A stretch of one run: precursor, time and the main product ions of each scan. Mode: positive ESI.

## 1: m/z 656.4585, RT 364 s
87.0449 [16]  89.0597 [5]  133.0840 [4]  177.1090 [3]  227.2011 [100]  228.2041 [16]  656.4578 [66]

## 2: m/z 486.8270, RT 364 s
89.0600 [6]  133.0868 [12]  177.1131 [4]  211.2048 [6]  255.2321 [100]  256.2343 [21]  257.2396 [3]  478.3121 [6]  485.2706 [13]  485.3108 [5]

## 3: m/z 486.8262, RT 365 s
87.0436 [3]  89.0609 [9]  109.1000 [5]  133.0844 [5]  177.1115 [5]  211.2043 [4]  212.2109 [3]  255.2319 [100]  256.2365 [19]  478.3156 [10]
485.2762 [15]

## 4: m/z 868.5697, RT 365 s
89.0590 [2]  255.2336 [9]  256.2338 [7]  257.2385 [3]  639.3606 [1]  864.6140 [6]  865.6190 [3]  866.6287 [1]  868.5707 [100]

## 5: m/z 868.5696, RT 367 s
89.0603 [1]  133.0848 [1]  255.2326 [12]  256.2357 [9]  257.2365 [4]  639.3536 [2]  864.6182 [6]  865.6292 [4]  868.5693 [100]

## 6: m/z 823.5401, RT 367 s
89.0598 [1]  133.0877 [1]  255.2328 [11]  256.2356 [8]  257.2382 [1]  595.3303 [1]  802.5618 [1]  819.5877 [12]  820.5909 [7]  821.5915 [2]
823.5404 [100]

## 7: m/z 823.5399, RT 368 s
89.0589 [1]  133.0854 [2]  255.2321 [15]  256.2357 [10]  257.2366 [1]  595.3272 [1]  802.5620 [1]  803.5597 [1]  819.4991 [1]  819.5865 [9]
820.5920 [6]  821.5981 [1]  823.5402 [100]

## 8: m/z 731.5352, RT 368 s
89.0597 [5]  133.0861 [7]  255.2323 [100]  256.2359 [17]  713.5045 [8]  731.5354 [20]

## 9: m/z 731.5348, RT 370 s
89.0596 [5]  133.0861 [5]  255.2323 [100]  256.2355 [18]  713.5058 [6]  731.5358 [18]

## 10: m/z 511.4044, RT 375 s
255.2324 [100]  256.2358 [19]  493.3730 [12]  494.3774 [4]  511.4012 [3]

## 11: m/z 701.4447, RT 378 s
87.0450 [4]  89.0604 [4]  131.0722 [3]  165.0834 [2]  199.1321 [18]  200.1350 [2]  201.1389 [4]  215.1269 [16]  227.1993 [4]  228.2077 [6]
229.2064 [2]  447.2180 [3]  507.3103 [2]  523.3190 [3]  528.0945 [2]  542.3522 [2]  543.3605 [2]  547.3083 [5]  563.3028 [5]  698.4911 [5]
699.5121 [2]  701.4468 [100]

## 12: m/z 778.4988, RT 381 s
133.0848 [4]  161.1339 [3]  171.1378 [12]  172.1416 [7]  173.1381 [3]  227.2004 [3]  255.2274 [4]  257.2329 [2]  459.3514 [2]  481.3232 [2]
599.3865 [3]  633.3795 [4]  634.3889 [2]  662.3912 [3]  719.4470 [2]  721.4028 [3]  774.4706 [3]  774.5476 [8]  775.4738 [3]  775.5555 [8]
776.4310 [2]  778.4987 [100]

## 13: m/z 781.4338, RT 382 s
89.0597 [7]  171.1188 [4]  227.1985 [9]  421.3127 [4]  479.2601 [5]  481.3259 [4]  539.3698 [5]  541.3596 [8]  601.3746 [5]  602.3854 [4]
661.3933 [6]  721.4062 [15]  766.5250 [9]  777.3880 [4]  777.4998 [85]  778.4257 [8]  778.5031 [100]  778.7902 [5]  779.4508 [18]  779.5079 [32]
779.7159 [4]  781.4363 [44]

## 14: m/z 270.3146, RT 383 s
135.0027 [4]  148.0859 [5]  270.3167 [100]

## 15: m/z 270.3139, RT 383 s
85.1030 [6]  103.0744 [7]  119.0835 [5]  123.1171 [6]  179.0884 [5]  184.9258 [6]  227.1974 [8]  230.2526 [6]  251.2108 [9]  270.3165 [100]

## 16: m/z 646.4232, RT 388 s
85.1027 [4]  89.0597 [4]  117.0887 [2]  144.0775 [4]  146.0940 [4]  171.1355 [5]  172.1402 [4]  177.1099 [5]  188.0992 [3]  243.1565 [3]
256.2346 [3]  282.1584 [3]  377.2195 [4]  501.3034 [3]  502.3054 [3]  585.3705 [3]  643.4000 [4]  643.4542 [3]  643.4821 [4]  644.4208 [2]
644.4682 [3]  646.4240 [100]

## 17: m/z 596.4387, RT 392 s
133.0870 [6]  143.1055 [6]  171.1384 [100]  172.1385 [9]  177.1131 [7]  188.1010 [4]  199.1708 [5]  243.1503 [3]  269.2470 [14]  270.2435 [3]
271.2583 [3]  283.2661 [5]  596.4401 [42]

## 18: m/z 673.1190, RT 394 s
87.0462 [5]  89.0595 [33]  97.1006 [5]  124.0745 [6]  131.0701 [7]  133.0851 [40]  144.0766 [6]  166.0896 [8]  177.1121 [23]  221.1386 [9]
232.1300 [6]  255.2328 [100]  256.2361 [15]  322.1918 [5]  665.4474 [7]  665.7919 [6]  667.1102 [10]  667.4465 [16]  670.4709 [33]  671.1342 [7]
671.4755 [21]  673.1151 [30]

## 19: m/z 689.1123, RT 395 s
87.0458 [23]  89.0593 [67]  117.0901 [26]  133.0845 [89]  144.0775 [34]  161.1195 [28]  166.0922 [35]  168.1050 [22]  177.1136 [59]  221.1355 [24]
254.1504 [19]  295.6875 [19]  313.3109 [25]  333.1913 [20]  569.3123 [23]  680.7976 [31]  681.7858 [30]  682.1180 [28]  686.1479 [30]  686.4787 [24]
687.4564 [99]  689.1141 [100]

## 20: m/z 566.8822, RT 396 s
80.0550 [3]  89.0610 [9]  133.0869 [10]  166.0927 [3]  171.1370 [4]  175.1358 [5]  177.1125 [7]  188.1024 [5]  269.2468 [7]  283.2636 [100]
284.2655 [22]  285.2673 [8]  556.3911 [6]  557.3908 [3]  558.3693 [6]  558.8734 [6]  564.4082 [4]  564.9080 [5]  566.8850 [13]

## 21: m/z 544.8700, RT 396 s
89.0601 [10]  133.0872 [4]  166.0893 [3]  188.1034 [4]  199.1721 [5]  221.1420 [4]  254.1393 [3]  283.2639 [100]  284.2657 [12]  533.8912 [5]
536.3618 [5]  543.3431 [3]  544.8639 [9]

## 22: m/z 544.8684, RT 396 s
89.0596 [11]  133.0854 [9]  177.1112 [7]  188.1046 [4]  283.2641 [100]  284.2678 [26]  536.3516 [8]  536.8639 [8]  544.8728 [7]

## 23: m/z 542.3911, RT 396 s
89.0587 [13]  133.0871 [10]  166.0892 [3]  177.1111 [5]  221.1386 [4]  283.2641 [100]  284.2664 [13]  351.2463 [4]  523.4163 [3]  533.8664 [7]
536.3600 [9]  540.4423 [4]  542.3938 [7]

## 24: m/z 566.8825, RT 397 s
85.1025 [3]  89.0607 [10]  107.0693 [5]  111.1216 [5]  117.0894 [6]  133.0838 [9]  171.1373 [7]  177.1137 [9]  199.1729 [8]  255.2308 [6]
283.2633 [100]  284.2652 [10]  427.2616 [4]  551.4190 [3]  555.9056 [3]  558.3704 [14]  558.8684 [5]  563.5909 [5]  564.0842 [5]  564.4382 [3]
566.8865 [12]

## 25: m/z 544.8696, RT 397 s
89.0615 [8]  133.0859 [10]  144.0758 [4]  171.1397 [6]  177.1103 [3]  188.1010 [5]  254.1443 [4]  283.2629 [100]  284.2648 [12]  285.2752 [3]
534.3787 [4]  536.3525 [6]  536.8541 [3]  544.8658 [12]

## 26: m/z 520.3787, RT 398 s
89.0605 [9]  133.0853 [6]  166.0930 [5]  177.1129 [5]  188.1061 [4]  239.2349 [3]  283.2642 [100]  284.2666 [15]  514.3466 [7]

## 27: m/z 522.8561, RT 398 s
89.0601 [8]  133.0856 [8]  177.1143 [4]  199.1681 [3]  239.2384 [6]  283.2130 [3]  283.2637 [100]  284.2689 [22]  285.2674 [4]  403.2807 [3]
463.3060 [3]  512.3696 [4]  514.3430 [6]  514.8430 [6]  521.3467 [3]  522.8538 [9]

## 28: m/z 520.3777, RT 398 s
89.0611 [6]  133.0860 [11]  177.1128 [6]  221.1425 [3]  239.2392 [4]  283.2631 [100]  284.2679 [17]  463.3036 [3]  511.8698 [4]  514.3218 [3]

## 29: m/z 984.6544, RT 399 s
89.0579 [1]  133.0836 [1]  177.1105 [2]  215.1296 [2]  255.2326 [4]  256.2325 [1]  283.2642 [14]  284.2675 [9]  285.2707 [4]  727.4036 [1]
861.5029 [1]  921.5172 [1]  980.5369 [1]  980.5738 [1]  980.6255 [2]  980.6978 [12]  981.5402 [6]  981.6247 [1]  981.6940 [3]  982.4760 [1]
982.5444 [5]  984.6533 [100]

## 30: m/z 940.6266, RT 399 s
89.0619 [1]  133.0863 [2]  255.2325 [2]  283.2633 [11]  284.2667 [12]  285.2710 [3]  683.3909 [1]  936.6728 [8]  937.4883 [1]  937.6732 [3]
940.6266 [100]

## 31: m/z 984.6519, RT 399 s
87.0432 [1]  133.0876 [3]  134.0921 [1]  177.1127 [2]  215.1269 [1]  255.2325 [4]  256.2365 [1]  283.2648 [17]  284.2679 [16]  285.2720 [3]
745.4972 [1]  921.5129 [1]  922.5189 [2]  980.5564 [2]  980.7009 [16]  981.5472 [5]  981.6410 [4]  981.7088 [6]  982.5414 [4]  982.6304 [2]
982.6945 [2]  984.6526 [100]

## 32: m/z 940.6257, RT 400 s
133.0860 [2]  255.2320 [3]  283.2628 [10]  284.2663 [8]  285.2682 [4]  683.3801 [2]  936.6754 [7]  937.6770 [3]  940.6272 [100]

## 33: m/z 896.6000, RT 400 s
133.0851 [1]  283.2640 [8]  284.2665 [7]  285.2685 [3]  639.3538 [1]  892.6475 [6]  893.6495 [3]  896.6000 [100]

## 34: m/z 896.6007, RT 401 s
255.2330 [1]  283.2643 [6]  284.2665 [5]  285.2693 [3]  639.3603 [1]  892.6487 [6]  893.6506 [2]  896.6004 [100]

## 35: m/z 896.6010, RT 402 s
133.0866 [1]  283.2634 [7]  284.2672 [7]  285.2681 [3]  639.3543 [2]  892.6470 [7]  893.6512 [3]  896.6003 [100]

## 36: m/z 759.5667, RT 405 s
89.0595 [6]  133.0857 [7]  177.1117 [3]  283.2637 [100]  284.2671 [19]  741.5372 [6]  759.5661 [19]

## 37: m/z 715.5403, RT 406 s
89.0598 [4]  133.0859 [5]  283.2637 [100]  284.2674 [18]  697.5112 [8]  715.5405 [19]

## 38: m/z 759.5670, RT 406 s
89.0598 [5]  133.0858 [6]  283.2637 [100]  284.2671 [20]  741.5375 [6]  759.5670 [21]

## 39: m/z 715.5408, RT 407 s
89.0595 [5]  133.0858 [5]  283.2636 [100]  284.2670 [18]  697.5104 [8]  715.5399 [20]

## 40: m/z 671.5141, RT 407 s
89.0597 [5]  133.0858 [4]  283.2638 [100]  284.2675 [18]  653.4850 [10]  654.4886 [4]  671.5145 [17]

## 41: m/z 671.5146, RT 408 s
89.0596 [4]  133.0859 [4]  283.2637 [100]  284.2675 [19]  653.4832 [11]  654.4871 [4]  671.5136 [18]

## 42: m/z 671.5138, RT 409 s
89.0596 [4]  133.0859 [5]  283.2637 [100]  284.2672 [19]  653.4846 [11]  654.4883 [4]  671.5144 [18]

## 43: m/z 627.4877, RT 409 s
89.0598 [3]  133.0855 [4]  283.2636 [100]  284.2673 [19]  609.4575 [13]  610.4606 [5]  627.4882 [14]

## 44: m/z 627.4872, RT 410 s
89.0598 [3]  133.0858 [4]  283.2635 [100]  284.2669 [18]  609.4578 [12]  610.4601 [5]  627.4881 [12]

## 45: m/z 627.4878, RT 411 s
89.0597 [3]  133.0858 [4]  283.2638 [100]  284.2668 [18]  609.4583 [13]  610.4620 [5]  627.4877 [13]

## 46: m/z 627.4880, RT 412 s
89.0595 [4]  133.0856 [4]  283.2640 [100]  284.2681 [20]  609.4586 [14]  610.4620 [5]  627.4890 [13]

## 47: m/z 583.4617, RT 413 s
283.2633 [100]  284.2673 [18]  565.4305 [12]  566.4357 [5]  583.4609 [7]

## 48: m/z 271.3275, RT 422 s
85.1010 [89]  131.0889 [89]  139.1143 [100]  177.1611 [75]  203.8751 [68]  254.1939 [79]

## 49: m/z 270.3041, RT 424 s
85.1002 [72]  123.0768 [100]  189.1093 [81]

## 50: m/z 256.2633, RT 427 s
88.0766 [3]  125.0923 [5]  168.0376 [5]  231.9017 [3]  233.9490 [6]  238.2519 [3]  239.1488 [4]  256.2650 [100]

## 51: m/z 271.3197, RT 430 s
117.0705 [83]  156.0815 [100]

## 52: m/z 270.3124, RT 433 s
83.0869 [6]  85.1059 [7]  148.0892 [9]  151.1464 [5]  172.1004 [9]  245.8731 [6]  252.7720 [7]  270.3139 [100]

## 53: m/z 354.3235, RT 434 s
75.0274 [11]  77.0053 [13]  97.1029 [12]  117.0740 [7]  131.0879 [25]  132.0880 [8]  141.1099 [8]  179.0332 [10]  194.0779 [7]  203.1819 [7]
214.0740 [9]  268.2744 [9]  310.3079 [14]  313.2554 [8]  313.2962 [12]  331.1577 [8]  331.3038 [100]  332.3064 [29]  339.2275 [9]  349.2642 [10]
350.3317 [8]  354.3205 [41]

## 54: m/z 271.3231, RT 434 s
85.1006 [70]  101.0590 [100]  191.1840 [58]  255.2592 [49]

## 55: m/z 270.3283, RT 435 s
85.1047 [76]  95.0831 [59]  184.0638 [100]  187.0859 [78]

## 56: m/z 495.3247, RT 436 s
87.0451 [4]  89.0600 [12]  95.0746 [3]  97.0860 [3]  131.0747 [4]  133.0876 [3]  213.1069 [3]  243.1277 [4]  254.0384 [4]  261.1464 [5]
267.2702 [4]  311.2932 [50]  312.2953 [14]  353.2639 [4]  371.7270 [4]  375.2087 [3]  417.3039 [4]  473.2244 [3]  481.2644 [4]  484.3258 [8]
493.5420 [4]  495.3272 [100]

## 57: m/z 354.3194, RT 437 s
75.0264 [19]  77.0047 [20]  81.0694 [6]  83.0825 [5]  95.0160 [13]  117.0729 [15]  127.1465 [8]  132.0916 [17]  147.0841 [5]  253.2881 [8]
256.2363 [6]  289.2646 [7]  313.2887 [28]  314.2927 [8]  315.2946 [10]  331.3064 [100]  332.3070 [21]  349.3209 [12]  350.3275 [5]  351.3114 [7]
352.3668 [7]  354.3198 [93]

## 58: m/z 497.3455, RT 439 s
98.9822 [3]  122.0573 [2]  133.0849 [7]  151.1133 [3]  177.1187 [3]  181.0974 [4]  293.2259 [4]  311.2867 [3]  314.3170 [3]  317.3203 [3]
339.2159 [2]  431.7625 [4]  432.2512 [3]  435.3615 [4]  459.3763 [2]  467.3533 [3]  477.8535 [3]  494.5667 [27]  495.3316 [29]  495.5769 [13]
495.8351 [23]  497.3456 [100]

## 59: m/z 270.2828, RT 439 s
93.0681 [71]  136.0548 [100]  202.8654 [77]  256.1053 [74]

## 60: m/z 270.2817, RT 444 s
87.0879 [6]  98.9813 [6]  102.0914 [3]  127.1459 [3]  133.0575 [3]  181.9932 [5]  182.9805 [6]  191.1762 [4]  238.2492 [4]  251.1196 [5]
252.2375 [4]  270.2806 [100]

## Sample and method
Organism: Homo sapiens
Mass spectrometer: maXis
Study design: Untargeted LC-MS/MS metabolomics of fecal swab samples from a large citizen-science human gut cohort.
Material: feces
Clinical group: unhealthy (not otherwise specified)
Extract: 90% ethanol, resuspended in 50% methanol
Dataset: AmericanGut3K dataset
Repository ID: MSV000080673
